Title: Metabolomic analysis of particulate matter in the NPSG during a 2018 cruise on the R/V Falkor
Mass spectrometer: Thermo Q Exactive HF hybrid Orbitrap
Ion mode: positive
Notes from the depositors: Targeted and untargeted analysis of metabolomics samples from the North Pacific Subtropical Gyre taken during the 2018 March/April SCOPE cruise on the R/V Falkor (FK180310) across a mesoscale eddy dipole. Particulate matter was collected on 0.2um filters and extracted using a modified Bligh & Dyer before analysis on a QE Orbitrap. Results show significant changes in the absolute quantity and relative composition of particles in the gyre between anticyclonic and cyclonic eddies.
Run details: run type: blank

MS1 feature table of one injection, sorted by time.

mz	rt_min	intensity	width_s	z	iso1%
280.175	10.76	3.2e4	15	-	-
88.076	10.77	2.1e5	584	-	-
112.062	10.77	4.2e4	6	-	-
192.954	10.77	3.4e4	11	-	-
73.065	10.77	3.3e4	16	-	-
280.002	10.77	3.2e4	5	-	-
168.044	10.79	2.1e5	214	-	-
377.133	10.79	2.1e5	12	-	-
157.086	10.79	1.1e5	407	-	-
337.153	10.79	7.5e4	11	-	-
133.059	10.79	6.4e4	13	-	-
334.222	10.79	4.2e4	6	-	-
202.180	10.79	4.2e4	63	-	-
96.056	10.79	3.8e4	33	-	-
239.164	10.79	3.4e4	7	-	-
209.048	10.80	1.6e5	13	-	-
106.087	10.80	9.7e4	225	-	-
360.150	10.80	6.9e4	14	-	-
89.042	10.80	5.3e4	12	-	-
364.196	10.80	4.9e4	56	-	-
203.091	10.80	4.8e4	16	-	-
85.077	10.80	4.0e4	15	-	-
127.112	10.80	3.8e4	17	-	-
119.086	10.82	9.0e4	426	-	-
102.046	10.82	6.8e4	10	-	-
220.118	10.82	4.3e4	43	-	-
153.077	10.82	3.2e4	6	-	-
371.187	10.83	1.0e5	12	-	-
151.070	10.83	5.9e4	14	-	-
148.106	10.83	5.4e4	83	-	-
320.170	10.83	4.4e4	39	-	-
108.081	10.83	4.3e4	7	-	-
187.144	10.83	4.2e4	20	-	-
218.102	10.83	4.0e4	46	-	-
332.207	10.83	3.8e4	31	-	-
455.961	10.83	3.7e4	20	-	-
253.965	10.83	3.5e4	16	-	-
304.175	10.85	8.4e4	268	-	-
197.995	10.85	7.2e4	76	-	-
225.207	10.85	5.8e4	106	-	-
364.233	10.85	5.5e4	178	-	-
313.143	10.85	4.4e4	49	-	-
206.102	10.85	4.3e4	59	-	-
273.133	10.85	4.0e4	35	-	-
277.199	10.85	3.6e4	11	-	-
84.045	10.86	1.8e5	13	-	-
336.202	10.86	1.5e5	217	-	-
228.019	10.86	4.9e4	46	-	-
253.077	10.86	4.0e4	8	-	-
165.127	10.86	3.6e4	26	-	-
254.999	10.86	3.4e4	16	-	-
63.058	10.88	4.8e4	29	-	-
177.091	10.88	4.6e4	14	-	-
350.181	10.88	3.7e4	22	-	-
64.065	10.88	3.3e4	5	-	-
262.165	10.89	9.2e4	223	-	-
285.030	10.89	6.6e4	36	-	-
167.154	10.89	6.1e4	144	-	-
231.123	10.89	4.3e4	18	-	-
83.050	10.89	4.3e4	40	-	-
309.041	10.91	2.7e5	69	-	-
113.060	10.91	1.8e5	556	-	-
168.065	10.91	1.6e5	390	-	-
111.044	10.91	1.1e5	160	-	-
85.077	10.91	5.2e4	10	-	-
184.181	10.91	4.1e4	13	-	-
136.076	10.91	4.0e4	25	-	-
279.159	10.91	3.7e4	28	-	-
152.047	10.91	3.6e4	10	-	-
129.066	10.91	3.6e4	24	-	-
112.087	10.91	3.3e4	6	-	-
322.186	10.92	8.1e4	221	-	-
306.191	10.92	7.4e4	48	-	-
140.067	10.92	4.7e4	84	-	-
302.196	10.92	4.0e4	54	-	-
139.087	10.92	3.4e4	14	-	-
135.067	10.92	3.3e4	5	-	-
292.175	10.94	9.7e4	217	-	-
269.175	10.94	4.5e4	28	-	-
152.107	10.94	4.3e4	61	-	-
83.039	10.94	4.2e4	26	-	-
146.129	10.94	4.1e4	31	-	-
72.045	10.94	3.6e4	10	-	-
318.112	10.95	8.3e4	183	-	-
380.228	10.95	7.7e4	67	-	-
122.689	10.95	5.7e4	183	-	-
123.393	10.95	5.5e4	133	-	-
151.035	10.95	5.3e4	175	-	-
174.113	10.95	5.2e4	142	-	-
292.139	10.95	4.5e4	40	-	-
151.148	10.95	4.3e4	43	-	-
382.243	10.95	3.5e4	7	-	-
119.036	10.95	3.4e4	18	-	-
137.984	10.95	3.3e4	17	-	-
266.160	10.95	3.2e4	11	-	-
137.056	10.97	5.8e4	127	-	-
230.139	10.97	5.6e4	95	-	-
144.052	10.97	5.4e4	214	-	-
350.217	10.97	5.1e4	54	-	-
97.040	10.97	4.4e4	68	-	-
290.196	10.97	3.9e4	25	-	-
127.076	10.98	1.5e5	531	-	-
189.076	10.98	9.1e4	49	-	-
348.202	10.98	7.3e4	109	-	-
324.202	10.98	6.4e4	140	-	-
232.154	10.98	6.1e4	130	-	-
99.532	10.98	4.7e4	10	-	-
228.069	10.98	4.4e4	20	-	-
245.139	10.98	4.3e4	13	-	-
172.116	10.98	4.3e4	66	-	-
455.961	10.98	3.7e4	12	-	-
229.107	10.98	3.7e4	40	-	-
153.055	11.01	1.0e5	76	-	-
333.129	11.01	7.9e4	10	-	-
154.086	11.01	7.9e4	202	-	-
146.081	11.01	6.4e4	145	-	-
542.940	11.01	6.0e4	120	-	-
143.070	11.01	5.2e4	62	-	-
147.984	11.01	5.0e4	35	-	-
123.964	11.01	4.3e4	20	-	-
277.199	11.01	3.8e4	20	-	-
413.987	11.01	3.6e4	24	-	-
302.160	11.01	3.3e4	8	-	-
251.128	11.01	3.3e4	12	-	-
159.065	11.01	3.1e4	5	-	-
411.989	11.03	9.7e4	52	-	-
140.082	11.03	5.4e4	26	-	-
258.134	11.03	5.2e4	59	-	-
315.999	11.03	4.5e4	53	-	-
284.295	11.03	4.0e4	24	-	-
352.196	11.03	3.9e4	55	-	-
112.087	11.03	3.5e4	9	-	-
456.959	11.03	3.5e4	14	-	-
243.207	11.03	3.2e4	6	-	-
147.117	11.03	3.2e4	8	-	-
115.095	11.03	3.1e4	10	-	-
362.217	11.04	7.3e4	325	-	-
243.016	11.04	5.5e4	119	-	-
60.058	11.04	5.2e4	4	-	-
178.123	11.04	4.1e4	28	-	-
227.318	11.04	3.9e4	5	-	-
172.097	11.04	3.6e4	33	-	-
63.064	11.06	2.2e5	63	-	-
121.065	11.06	5.5e4	106	-	-
237.148	11.06	4.8e4	57	-	-
415.982	11.06	4.5e4	73	-	-
280.176	11.06	3.5e4	11	-	-
259.008	11.06	3.3e4	6	-	-
163.133	11.07	4.8e4	27	-	-
199.133	11.07	4.7e4	59	-	-
210.112	11.07	3.8e4	15	-	-
81.070	11.11	7.1e4	173	-	-
80.980	11.12	3.3e4	15	-	-
327.001	11.12	3.3e4	5	-	-
112.084	11.14	3.8e4	23	-	-
200.042	11.15	1.7e5	210	-	-
108.081	11.15	3.4e4	23	-	-
437.997	11.17	9.9e4	120	-	-
198.996	11.17	3.5e4	22	-	-
254.999	11.17	3.3e4	18	-	-
341.196	11.17	3.2e4	20	-	-
274.274	11.18	4.8e4	40	-	-
72.045	11.18	3.7e4	11	-	-
178.082	11.20	3.4e4	11	-	-
142.123	11.21	3.2e4	5	-	-
113.096	11.21	3.1e4	6	-	-
139.123	11.23	1.4e5	155	-	-
233.980	11.23	7.8e4	172	-	-
142.048	11.23	5.1e4	65	-	-
313.143	11.23	4.1e4	9	-	-
228.123	11.23	4.1e4	34	-	-
85.065	11.23	3.8e4	24	-	-
179.143	11.23	3.7e4	12	-	-
153.077	11.23	3.6e4	14	-	-
648.885	11.23	3.5e4	18	-	-
182.044	11.24	1.2e5	84	-	-
498.950	11.24	8.3e4	127	-	-
115.123	11.24	8.0e4	63	-	-
151.075	11.24	6.2e4	24	-	-
140.081	11.24	5.3e4	20	-	-
169.134	11.24	4.6e4	119	-	-
146.129	11.24	4.1e4	36	-	-
544.939	11.24	3.5e4	15	-	-
289.984	11.24	3.3e4	20	-	-
141.139	11.24	3.2e4	24	-	-
370.991	11.24	3.2e4	5	-	-
376.233	11.26	5.4e4	217	-	-
245.139	11.26	3.7e4	24	-	-
203.092	11.26	3.4e4	6	-	-
227.018	11.27	2.9e5	212	-	-
414.980	11.27	8.3e4	93	-	-
246.170	11.27	7.2e4	152	-	-
276.181	11.27	6.1e4	219	-	-
163.033	11.27	5.9e4	93	-	-
153.074	11.27	5.1e4	168	-	-
60.058	11.27	5.1e4	10	-	-
416.978	11.27	4.1e4	50	-	-
273.133	11.27	4.0e4	54	-	-
98.069	11.27	3.8e4	17	-	-
350.017	11.27	3.8e4	6	-	-
